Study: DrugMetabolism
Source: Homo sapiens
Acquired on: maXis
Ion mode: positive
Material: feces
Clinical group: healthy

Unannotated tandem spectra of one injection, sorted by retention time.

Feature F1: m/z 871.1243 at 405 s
<peaks>
  mass:159.130 | RelativeIntensity:28
  mass:175.134 | RelativeIntensity:37
  mass:206.147 | RelativeIntensity:39
  mass:215.146 | RelativeIntensity:42
  mass:233.175 | RelativeIntensity:38
  mass:270.896 | RelativeIntensity:34
  mass:282.962 | RelativeIntensity:34
  mass:311.214 | RelativeIntensity:39
  mass:325.220 | RelativeIntensity:30
  mass:337.106 | RelativeIntensity:100
  mass:349.246 | RelativeIntensity:51
  mass:358.815 | RelativeIntensity:38
  mass:367.934 | RelativeIntensity:34
  mass:389.280 | RelativeIntensity:30
  mass:419.082 | RelativeIntensity:37
  mass:445.271 | RelativeIntensity:44
  mass:449.287 | RelativeIntensity:42
  mass:453.030 | RelativeIntensity:32
  mass:473.568 | RelativeIntensity:34
  mass:476.356 | RelativeIntensity:46
  mass:499.134 | RelativeIntensity:32
  mass:522.277 | RelativeIntensity:31
  mass:583.392 | RelativeIntensity:31
  mass:621.456 | RelativeIntensity:51
  mass:642.140 | RelativeIntensity:31
  mass:651.403 | RelativeIntensity:35
  mass:677.292 | RelativeIntensity:37
  mass:679.456 | RelativeIntensity:32
  mass:738.502 | RelativeIntensity:42
  mass:787.784 | RelativeIntensity:31
  mass:815.786 | RelativeIntensity:37
  mass:841.670 | RelativeIntensity:32
  mass:845.077 | RelativeIntensity:30
  mass:852.818 | RelativeIntensity:28
  mass:853.763 | RelativeIntensity:48
  mass:863.787 | RelativeIntensity:45
</peaks>

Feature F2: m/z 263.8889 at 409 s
<peaks>
  mass:148.963 | RelativeIntensity:6
  mass:150.957 | RelativeIntensity:6
  mass:212.881 | RelativeIntensity:7
  mass:216.888 | RelativeIntensity:7
  mass:220.062 | RelativeIntensity:9
  mass:222.858 | RelativeIntensity:13
  mass:230.890 | RelativeIntensity:6
  mass:232.865 | RelativeIntensity:5
  mass:233.898 | RelativeIntensity:10
  mass:234.899 | RelativeIntensity:5
  mass:240.965 | RelativeIntensity:5
  mass:251.854 | RelativeIntensity:6
  mass:252.908 | RelativeIntensity:8
  mass:261.135 | RelativeIntensity:10
  mass:261.890 | RelativeIntensity:7
  mass:262.134 | RelativeIntensity:100
</peaks>

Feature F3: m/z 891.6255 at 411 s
<peaks>
  mass:100.076 | RelativeIntensity:12
  mass:117.091 | RelativeIntensity:20
  mass:118.091 | RelativeIntensity:11
  mass:157.116 | RelativeIntensity:24
  mass:165.072 | RelativeIntensity:13
  mass:175.132 | RelativeIntensity:23
  mass:214.140 | RelativeIntensity:12
  mass:235.162 | RelativeIntensity:10
  mass:239.087 | RelativeIntensity:22
  mass:243.151 | RelativeIntensity:19
  mass:256.181 | RelativeIntensity:11
  mass:264.213 | RelativeIntensity:10
  mass:281.047 | RelativeIntensity:11
  mass:297.080 | RelativeIntensity:15
  mass:299.045 | RelativeIntensity:16
  mass:302.201 | RelativeIntensity:21
  mass:330.206 | RelativeIntensity:11
  mass:355.071 | RelativeIntensity:100
  mass:356.075 | RelativeIntensity:17
  mass:357.068 | RelativeIntensity:15
  mass:359.030 | RelativeIntensity:22
  mass:360.028 | RelativeIntensity:19
  mass:371.102 | RelativeIntensity:81
  mass:372.096 | RelativeIntensity:14
  mass:373.097 | RelativeIntensity:17
  mass:389.772 | RelativeIntensity:11
  mass:415.822 | RelativeIntensity:19
  mass:429.087 | RelativeIntensity:26
  mass:429.104 | RelativeIntensity:28
  mass:430.084 | RelativeIntensity:14
  mass:445.120 | RelativeIntensity:24
  mass:447.290 | RelativeIntensity:11
  mass:505.330 | RelativeIntensity:17
  mass:561.340 | RelativeIntensity:14
  mass:622.414 | RelativeIntensity:14
  mass:887.591 | RelativeIntensity:20
</peaks>

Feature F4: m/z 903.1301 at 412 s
<peaks>
  mass:159.136 | RelativeIntensity:13
  mass:185.114 | RelativeIntensity:13
  mass:205.085 | RelativeIntensity:13
  mass:251.051 | RelativeIntensity:10
  mass:277.715 | RelativeIntensity:10
  mass:287.282 | RelativeIntensity:13
  mass:296.965 | RelativeIntensity:9
  mass:337.106 | RelativeIntensity:18
  mass:365.131 | RelativeIntensity:9
  mass:447.307 | RelativeIntensity:9
  mass:554.658 | RelativeIntensity:9
  mass:592.962 | RelativeIntensity:9
  mass:604.546 | RelativeIntensity:9
  mass:609.752 | RelativeIntensity:11
  mass:621.399 | RelativeIntensity:10
  mass:632.425 | RelativeIntensity:15
  mass:637.311 | RelativeIntensity:9
  mass:679.455 | RelativeIntensity:12
  mass:700.083 | RelativeIntensity:9
  mass:719.768 | RelativeIntensity:10
  mass:734.103 | RelativeIntensity:9
  mass:737.490 | RelativeIntensity:17
  mass:758.575 | RelativeIntensity:9
  mass:779.118 | RelativeIntensity:9
  mass:813.280 | RelativeIntensity:10
  mass:842.951 | RelativeIntensity:9
  mass:846.568 | RelativeIntensity:10
  mass:853.576 | RelativeIntensity:10
  mass:880.712 | RelativeIntensity:11
  mass:887.812 | RelativeIntensity:9
  mass:893.857 | RelativeIntensity:9
  mass:900.151 | RelativeIntensity:24
  mass:900.205 | RelativeIntensity:11
  mass:901.215 | RelativeIntensity:10
  mass:901.618 | RelativeIntensity:55
  mass:903.125 | RelativeIntensity:100
</peaks>

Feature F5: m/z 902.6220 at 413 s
<peaks>
  mass:90.974 | RelativeIntensity:5
  mass:127.151 | RelativeIntensity:7
  mass:230.037 | RelativeIntensity:5
  mass:237.110 | RelativeIntensity:7
  mass:279.754 | RelativeIntensity:5
  mass:299.247 | RelativeIntensity:5
  mass:351.297 | RelativeIntensity:8
  mass:385.078 | RelativeIntensity:7
  mass:563.343 | RelativeIntensity:5
  mass:565.769 | RelativeIntensity:6
  mass:585.044 | RelativeIntensity:4
  mass:603.403 | RelativeIntensity:4
  mass:679.389 | RelativeIntensity:5
  mass:679.455 | RelativeIntensity:7
  mass:681.330 | RelativeIntensity:4
  mass:682.964 | RelativeIntensity:4
  mass:701.274 | RelativeIntensity:4
  mass:737.531 | RelativeIntensity:4
  mass:750.924 | RelativeIntensity:5
  mass:758.859 | RelativeIntensity:4
  mass:777.543 | RelativeIntensity:4
  mass:795.556 | RelativeIntensity:6
  mass:816.945 | RelativeIntensity:4
  mass:825.504 | RelativeIntensity:4
  mass:844.190 | RelativeIntensity:4
  mass:845.093 | RelativeIntensity:4
  mass:855.112 | RelativeIntensity:5
  mass:859.895 | RelativeIntensity:5
  mass:868.558 | RelativeIntensity:4
  mass:879.666 | RelativeIntensity:5
  mass:887.664 | RelativeIntensity:5
  mass:892.238 | RelativeIntensity:5
  mass:899.594 | RelativeIntensity:4
  mass:900.144 | RelativeIntensity:22
  mass:900.652 | RelativeIntensity:21
  mass:902.617 | RelativeIntensity:100
</peaks>

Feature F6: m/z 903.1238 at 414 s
<peaks>
  mass:99.075 | RelativeIntensity:7
  mass:167.089 | RelativeIntensity:4
  mass:168.858 | RelativeIntensity:5
  mass:229.858 | RelativeIntensity:5
  mass:273.197 | RelativeIntensity:3
  mass:285.829 | RelativeIntensity:3
  mass:295.071 | RelativeIntensity:4
  mass:296.077 | RelativeIntensity:4
  mass:302.206 | RelativeIntensity:5
  mass:314.208 | RelativeIntensity:3
  mass:331.089 | RelativeIntensity:5
  mass:365.057 | RelativeIntensity:4
  mass:445.099 | RelativeIntensity:3
  mass:489.654 | RelativeIntensity:4
  mass:563.516 | RelativeIntensity:3
  mass:592.417 | RelativeIntensity:3
  mass:677.441 | RelativeIntensity:3
  mass:679.466 | RelativeIntensity:6
  mass:680.460 | RelativeIntensity:5
  mass:736.880 | RelativeIntensity:3
  mass:737.465 | RelativeIntensity:3
  mass:737.497 | RelativeIntensity:5
  mass:820.945 | RelativeIntensity:4
  mass:852.557 | RelativeIntensity:6
  mass:853.538 | RelativeIntensity:3
  mass:883.442 | RelativeIntensity:4
  mass:884.166 | RelativeIntensity:4
  mass:891.642 | RelativeIntensity:3
  mass:892.130 | RelativeIntensity:6
  mass:899.308 | RelativeIntensity:4
  mass:899.642 | RelativeIntensity:6
  mass:900.143 | RelativeIntensity:9
  mass:900.569 | RelativeIntensity:4
  mass:901.173 | RelativeIntensity:6
  mass:901.621 | RelativeIntensity:11
  mass:903.124 | RelativeIntensity:100
</peaks>

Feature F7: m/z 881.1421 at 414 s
<peaks>
  mass:87.043 | RelativeIntensity:12
  mass:99.079 | RelativeIntensity:27
  mass:101.093 | RelativeIntensity:32
  mass:108.083 | RelativeIntensity:29
  mass:115.067 | RelativeIntensity:14
  mass:117.087 | RelativeIntensity:51
  mass:118.093 | RelativeIntensity:15
  mass:137.106 | RelativeIntensity:20
  mass:157.120 | RelativeIntensity:47
  mass:166.125 | RelativeIntensity:38
  mass:175.133 | RelativeIntensity:44
  mass:204.152 | RelativeIntensity:51
  mass:233.175 | RelativeIntensity:100
  mass:234.179 | RelativeIntensity:26
  mass:262.196 | RelativeIntensity:63
  mass:282.214 | RelativeIntensity:11
  mass:291.220 | RelativeIntensity:32
  mass:291.719 | RelativeIntensity:16
  mass:320.237 | RelativeIntensity:19
  mass:320.746 | RelativeIntensity:11
  mass:349.258 | RelativeIntensity:18
  mass:350.264 | RelativeIntensity:10
  mass:359.260 | RelativeIntensity:14
  mass:367.270 | RelativeIntensity:15
  mass:393.076 | RelativeIntensity:11
  mass:405.294 | RelativeIntensity:10
  mass:407.318 | RelativeIntensity:17
  mass:483.343 | RelativeIntensity:11
  mass:503.382 | RelativeIntensity:10
  mass:541.397 | RelativeIntensity:14
  mass:581.422 | RelativeIntensity:14
  mass:599.436 | RelativeIntensity:22
  mass:657.472 | RelativeIntensity:14
  mass:773.571 | RelativeIntensity:11
  mass:831.609 | RelativeIntensity:12
  mass:855.071 | RelativeIntensity:11
</peaks>

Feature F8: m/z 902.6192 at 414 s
<peaks>
  mass:101.090 | RelativeIntensity:4
  mass:117.089 | RelativeIntensity:3
  mass:126.085 | RelativeIntensity:4
  mass:186.121 | RelativeIntensity:4
  mass:190.991 | RelativeIntensity:4
  mass:215.148 | RelativeIntensity:8
  mass:217.184 | RelativeIntensity:5
  mass:235.014 | RelativeIntensity:3
  mass:244.169 | RelativeIntensity:4
  mass:251.180 | RelativeIntensity:3
  mass:331.228 | RelativeIntensity:5
  mass:389.283 | RelativeIntensity:4
  mass:447.297 | RelativeIntensity:6
  mass:461.272 | RelativeIntensity:4
  mass:473.252 | RelativeIntensity:3
  mass:476.835 | RelativeIntensity:4
  mass:505.348 | RelativeIntensity:4
  mass:619.420 | RelativeIntensity:5
  mass:622.420 | RelativeIntensity:9
  mass:627.157 | RelativeIntensity:4
  mass:679.426 | RelativeIntensity:3
  mass:680.400 | RelativeIntensity:3
  mass:738.512 | RelativeIntensity:4
  mass:739.549 | RelativeIntensity:4
  mass:773.438 | RelativeIntensity:3
  mass:776.837 | RelativeIntensity:5
  mass:777.984 | RelativeIntensity:4
  mass:796.528 | RelativeIntensity:7
  mass:853.962 | RelativeIntensity:5
  mass:860.884 | RelativeIntensity:3
  mass:866.352 | RelativeIntensity:5
  mass:883.841 | RelativeIntensity:4
  mass:899.625 | RelativeIntensity:4
  mass:900.140 | RelativeIntensity:4
  mass:900.666 | RelativeIntensity:4
  mass:902.623 | RelativeIntensity:100
</peaks>

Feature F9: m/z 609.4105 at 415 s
<peaks>
  mass:117.088 | RelativeIntensity:18
  mass:117.956 | RelativeIntensity:14
  mass:157.114 | RelativeIntensity:13
  mass:175.118 | RelativeIntensity:12
  mass:176.137 | RelativeIntensity:18
  mass:186.133 | RelativeIntensity:11
  mass:189.009 | RelativeIntensity:12
  mass:193.202 | RelativeIntensity:14
  mass:193.768 | RelativeIntensity:11
  mass:213.118 | RelativeIntensity:20
  mass:233.799 | RelativeIntensity:12
  mass:249.064 | RelativeIntensity:12
  mass:252.149 | RelativeIntensity:16
  mass:262.195 | RelativeIntensity:16
  mass:267.163 | RelativeIntensity:13
  mass:283.273 | RelativeIntensity:15
  mass:307.101 | RelativeIntensity:11
  mass:329.186 | RelativeIntensity:14
  mass:339.112 | RelativeIntensity:13
  mass:357.126 | RelativeIntensity:12
  mass:367.219 | RelativeIntensity:14
  mass:371.255 | RelativeIntensity:15
  mass:387.726 | RelativeIntensity:20
  mass:416.964 | RelativeIntensity:12
  mass:417.251 | RelativeIntensity:13
  mass:444.935 | RelativeIntensity:12
  mass:444.970 | RelativeIntensity:13
  mass:495.982 | RelativeIntensity:12
  mass:532.612 | RelativeIntensity:12
  mass:563.346 | RelativeIntensity:12
  mass:583.990 | RelativeIntensity:14
  mass:592.562 | RelativeIntensity:12
  mass:607.149 | RelativeIntensity:17
  mass:607.287 | RelativeIntensity:15
  mass:607.579 | RelativeIntensity:30
  mass:609.409 | RelativeIntensity:100
</peaks>

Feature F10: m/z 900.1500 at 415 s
<peaks>
  mass:123.039 | RelativeIntensity:65
  mass:135.969 | RelativeIntensity:47
  mass:173.149 | RelativeIntensity:53
  mass:215.162 | RelativeIntensity:58
  mass:233.168 | RelativeIntensity:91
  mass:244.157 | RelativeIntensity:70
  mass:244.175 | RelativeIntensity:70
  mass:262.206 | RelativeIntensity:70
  mass:273.187 | RelativeIntensity:67
  mass:276.070 | RelativeIntensity:44
  mass:276.270 | RelativeIntensity:44
  mass:307.019 | RelativeIntensity:47
  mass:325.095 | RelativeIntensity:53
  mass:326.031 | RelativeIntensity:51
  mass:337.102 | RelativeIntensity:47
  mass:413.978 | RelativeIntensity:49
  mass:429.287 | RelativeIntensity:53
  mass:441.207 | RelativeIntensity:47
  mass:445.274 | RelativeIntensity:49
  mass:447.300 | RelativeIntensity:100
  mass:492.062 | RelativeIntensity:53
  mass:497.385 | RelativeIntensity:63
  mass:554.279 | RelativeIntensity:70
  mass:559.222 | RelativeIntensity:44
  mass:587.454 | RelativeIntensity:56
  mass:587.577 | RelativeIntensity:63
  mass:679.461 | RelativeIntensity:91
  mass:812.986 | RelativeIntensity:47
  mass:830.129 | RelativeIntensity:58
  mass:838.009 | RelativeIntensity:60
  mass:840.876 | RelativeIntensity:49
  mass:841.007 | RelativeIntensity:53
  mass:853.047 | RelativeIntensity:60
  mass:854.601 | RelativeIntensity:70
  mass:878.386 | RelativeIntensity:63
  mass:897.680 | RelativeIntensity:51
</peaks>

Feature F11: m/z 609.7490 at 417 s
<peaks>
  mass:99.072 | RelativeIntensity:11
  mass:157.124 | RelativeIntensity:21
  mass:158.125 | RelativeIntensity:12
  mass:166.127 | RelativeIntensity:28
  mass:173.083 | RelativeIntensity:12
  mass:174.072 | RelativeIntensity:21
  mass:176.990 | RelativeIntensity:11
  mass:193.771 | RelativeIntensity:16
  mass:203.094 | RelativeIntensity:15
  mass:233.114 | RelativeIntensity:17
  mass:233.800 | RelativeIntensity:14
  mass:262.139 | RelativeIntensity:12
  mass:297.293 | RelativeIntensity:15
  mass:299.906 | RelativeIntensity:15
  mass:308.297 | RelativeIntensity:14
  mass:322.207 | RelativeIntensity:14
  mass:323.312 | RelativeIntensity:17
  mass:342.723 | RelativeIntensity:19
  mass:371.110 | RelativeIntensity:14
  mass:389.253 | RelativeIntensity:16
  mass:435.297 | RelativeIntensity:14
  mass:479.968 | RelativeIntensity:14
  mass:496.321 | RelativeIntensity:11
  mass:505.299 | RelativeIntensity:14
  mass:509.385 | RelativeIntensity:13
  mass:551.321 | RelativeIntensity:14
  mass:559.314 | RelativeIntensity:12
  mass:561.761 | RelativeIntensity:16
  mass:607.509 | RelativeIntensity:24
  mass:609.742 | RelativeIntensity:100
</peaks>

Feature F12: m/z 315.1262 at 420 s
<peaks>
  mass:81.066 | RelativeIntensity:5
  mass:105.032 | RelativeIntensity:6
  mass:149.021 | RelativeIntensity:6
  mass:149.057 | RelativeIntensity:100
  mass:150.063 | RelativeIntensity:17
  mass:151.146 | RelativeIntensity:5
  mass:187.946 | RelativeIntensity:7
  mass:189.973 | RelativeIntensity:6
  mass:206.986 | RelativeIntensity:7
  mass:209.078 | RelativeIntensity:5
  mass:212.881 | RelativeIntensity:6
  mass:227.117 | RelativeIntensity:6
  mass:235.850 | RelativeIntensity:5
  mass:239.135 | RelativeIntensity:7
  mass:252.038 | RelativeIntensity:6
  mass:255.148 | RelativeIntensity:4
  mass:255.164 | RelativeIntensity:6
  mass:267.016 | RelativeIntensity:4
  mass:269.123 | RelativeIntensity:5
  mass:269.879 | RelativeIntensity:4
  mass:274.158 | RelativeIntensity:5
  mass:292.900 | RelativeIntensity:4
  mass:295.171 | RelativeIntensity:6
  mass:313.128 | RelativeIntensity:4
</peaks>
